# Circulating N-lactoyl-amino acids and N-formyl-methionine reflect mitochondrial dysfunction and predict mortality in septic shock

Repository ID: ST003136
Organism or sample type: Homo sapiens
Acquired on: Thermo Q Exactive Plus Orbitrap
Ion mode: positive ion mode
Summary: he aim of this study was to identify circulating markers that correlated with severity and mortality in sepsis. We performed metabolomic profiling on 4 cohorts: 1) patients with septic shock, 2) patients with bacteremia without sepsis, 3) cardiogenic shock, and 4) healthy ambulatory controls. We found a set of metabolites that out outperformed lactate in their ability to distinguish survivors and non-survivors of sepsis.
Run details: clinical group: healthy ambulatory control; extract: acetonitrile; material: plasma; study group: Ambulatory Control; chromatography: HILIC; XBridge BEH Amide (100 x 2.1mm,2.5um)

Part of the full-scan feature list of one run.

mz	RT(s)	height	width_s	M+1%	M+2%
74.060	84	1.1e6	5	-	-
97.076	84	7.3e5	5	-	-
113.071	84	4.5e5	5	-	-
125.071	84	4.0e5	5	-	-
97.040	84	2.6e5	5	-	-
75.055	84	2.3e5	6	-	-
111.055	84	2.1e5	5	-	-
72.081	86	5.5e5	5	-	-
199.169	86	3.0e5	5	-	-
114.066	86	1.3e5	6	-	-
208.191	87	9.9e5	4	-	-
284.116	87	7.2e5	5	-	-
134.060	87	4.9e5	4	-	-
640.551	87	4.8e5	4	-	-
297.242	87	3.5e5	5	-	-
118.065	87	1.1e5	6	-	-
93.021	87	6.9e4	5	-	-
854.569	88	1.1e6	4	50	-
816.590	88	1.1e6	5	59	-
281.247	88	1.1e6	5	-	-
80.049	88	9.5e5	8	-	-
172.133	88	7.9e5	6	-	-
299.258	88	6.5e5	5	-	-
283.108	88	5.8e5	5	-	-
856.583	88	5.8e5	6	-	-
612.520	88	3.3e5	4	-	-
142.123	88	3.3e5	5	-	-
155.107	88	2.1e5	6	-	-
614.536	88	2.0e5	5	-	-
131.107	88	1.9e5	6	-	-
200.997	88	1.7e5	5	-	-
92.731	89	6.4e5	5	-	-
828.552	89	4.8e5	5	-	-
774.543	89	4.5e5	6	-	-
363.216	89	4.5e5	6	-	-
87.397	89	4.4e5	9	-	-
848.652	89	4.0e5	6	48	-
325.248	89	3.3e5	7	-	-
846.636	89	3.2e5	5	-	-
870.599	89	2.8e5	5	-	-
92.508	89	2.5e5	6	-	-
841.623	89	1.9e5	12	-	-
874.665	89	1.8e5	6	-	-
876.682	89	1.4e5	13	-	-
820.583	90	1.1e6	7	66	-
792.553	90	8.4e5	7	51	-
89.952	90	7.8e5	5	14	-
89.615	90	7.7e5	6	-	-
90.176	90	7.4e5	6	-	-
85.173	90	4.0e5	5	-	-
776.559	90	3.9e5	7	53	-
88.288	90	3.7e5	5	-	-
778.574	90	2.8e5	7	-	-
195.639	90	2.3e5	8	-	-
850.667	90	2.0e5	11	-	-
166.144	90	1.8e5	5	-	-
88.399	90	1.8e5	6	-	-
748.526	91	1.0e6	6	43	-
750.544	91	1.0e6	8	50	-
86.838	91	8.4e5	5	-	-
752.558	91	7.0e5	8	41	-
87.060	91	5.3e5	8	-	-
153.127	91	3.6e5	11	-	-
740.558	91	3.2e5	8	-	-
722.511	91	2.8e5	6	-	-
135.117	91	2.7e5	6	-	-
754.571	91	2.5e5	5	-	-
98.983	91	1.7e5	12	-	-
82.506	91	1.6e5	6	-	-
172.087	91	1.2e5	7	-	-
341.211	91	9.1e4	8	-	-
770.567	93	1.0e6	8	51	-
724.526	93	7.9e5	7	44	-
125.000	93	7.6e5	8	-	-
764.522	93	6.8e5	6	66	-
84.060	93	6.2e5	7	-	-
98.984	93	5.4e5	20	-	-
137.071	93	5.3e5	16	-	-
184.068	93	4.4e5	12	-	-
752.522	93	3.9e5	7	57	-
726.543	93	3.6e5	6	37	-
86.725	93	2.7e5	7	-	-
87.621	93	2.6e5	7	-	-
90.289	93	2.1e5	8	-	-
85.841	93	1.6e5	7	-	-
82.726	93	1.6e5	6	-	-
196.647	93	1.2e5	8	-	-
90.400	93	1.0e5	7	-	-
86.949	94	1.2e6	7	-	-
135.102	94	7.1e5	6	-	-
740.523	94	5.8e5	7	44	-
189.639	94	5.6e5	8	-	-
742.538	94	4.7e5	6	39	-
431.315	94	3.6e5	7	-	-
716.558	94	3.5e5	6	44	-
800.614	94	3.1e5	9	53	-
189.890	94	2.3e5	7	-	-
824.650	94	2.3e5	9	-	-
728.522	94	2.1e5	5	-	-
700.527	94	2.0e5	6	-	-
760.490	94	1.1e5	5	-	-
71.072	94	1.1e5	9	-	-
704.523	95	7.7e5	5	42	-
718.574	95	5.2e5	8	49	-
716.523	95	4.7e5	6	-	-
203.081	95	3.0e5	5	-	-
84.731	95	2.5e5	6	-	-
728.556	95	2.5e5	7	-	-
718.536	95	2.5e5	6	-	-
798.562	95	2.0e5	5	-	-
81.504	95	1.7e5	6	-	-
774.563	96	8.4e5	5	-	-
678.506	96	6.7e5	5	43	-
329.232	96	5.9e5	5	-	-
720.553	96	5.8e5	6	39	-
650.475	96	3.3e5	4	-	-
86.096	96	2.8e5	11	-	-
143.107	96	2.7e5	5	-	-
300.134	96	2.2e5	32	-	-
720.585	96	2.2e5	6	-	-
185.077	96	1.8e5	19	-	-
197.128	96	1.7e5	6	-	-
146.060	96	1.1e5	32	-	-
78.173	97	1.1e6	5	-	-
758.626	97	1.0e6	11	56	-
757.621	97	9.9e5	5	-	-
809.649	97	9.8e5	5	28	-
816.621	97	9.2e5	11	39	-
77.949	97	8.8e5	4	-	-
904.589	97	7.2e5	5	52	23
790.619	97	6.2e5	11	22	-
627.534	97	4.7e5	5	32	-
422.326	97	4.4e5	4	-	-
78.285	97	4.3e5	5	-	-
715.575	97	4.2e5	4	-	-
386.326	97	3.9e5	4	-	-
717.590	97	3.8e5	5	-	-
687.544	97	3.8e5	4	-	-
661.527	97	3.5e5	5	-	-
75.059	97	3.5e5	4	-	-
414.357	97	3.1e5	4	-	-
818.638	97	3.0e5	11	45	-
648.516	97	2.9e5	4	-	-
725.558	97	2.3e5	4	-	-
691.565	97	2.3e5	4	-	-
619.481	97	2.2e5	5	-	-
755.606	97	2.2e5	4	-	-
199.108	97	2.0e5	6	-	-
807.635	97	1.8e5	4	-	-
645.496	97	1.6e5	5	-	-
796.524	97	1.6e5	7	-	-
167.107	97	1.5e5	7	-	-
797.654	97	1.4e5	6	-	-
90.183	97	1.4e5	5	-	-
880.589	97	1.3e5	6	-	-
876.558	97	1.2e5	6	-	-
140.011	97	1.2e5	15	-	-
76.616	97	7.1e4	7	-	-
396.311	98	5.5e5	5	-	-
506.360	98	5.3e5	7	-	-
130.065	98	4.6e5	11	-	-
799.668	98	4.0e5	7	46	-
500.304	98	3.9e5	5	-	-
517.330	98	3.3e5	5	-	-
408.311	98	3.2e5	5	-	-
844.654	98	2.9e5	11	61	-
578.418	98	2.5e5	6	-	-
592.469	98	2.3e5	6	-	-
384.311	98	2.1e5	5	-	-
594.485	98	1.1e5	5	-	-
394.295	100	4.5e5	6	-	-
552.402	100	3.7e5	6	41	-
72.081	100	2.8e5	13	-	-
494.360	100	2.5e5	6	-	-
464.282	100	1.5e5	5	-	-
482.293	100	1.3e5	5	-	-
564.438	100	1.3e5	5	-	-
85.028	100	1.2e5	9	-	-
380.361	100	1.2e5	5	-	-
122.081	100	7.6e4	7	-	-
104.107	100	6.7e4	5	-	-
392.279	101	4.5e5	6	-	-
572.370	101	3.9e5	5	-	-
192.105	101	2.6e5	5	-	-
128.107	101	2.0e5	8	-	-
330.246	101	1.7e5	6	-	-
184.060	101	1.6e5	8	-	-
191.081	101	1.2e5	7	-	-
221.092	101	1.2e5	18	-	-
158.117	101	1.1e5	11	-	-
132.102	101	9.6e4	14	-	-
84.044	101	9.1e4	6	-	-
548.370	102	1.1e6	5	29	-
582.423	102	8.8e5	6	29	-
538.386	102	4.5e5	6	-	-
466.329	102	2.9e5	8	-	-
806.471	102	2.1e5	7	-	-
125.000	103	6.0e5	11	-	-
580.409	103	5.7e5	7	28	-
536.371	103	3.5e5	6	-	-
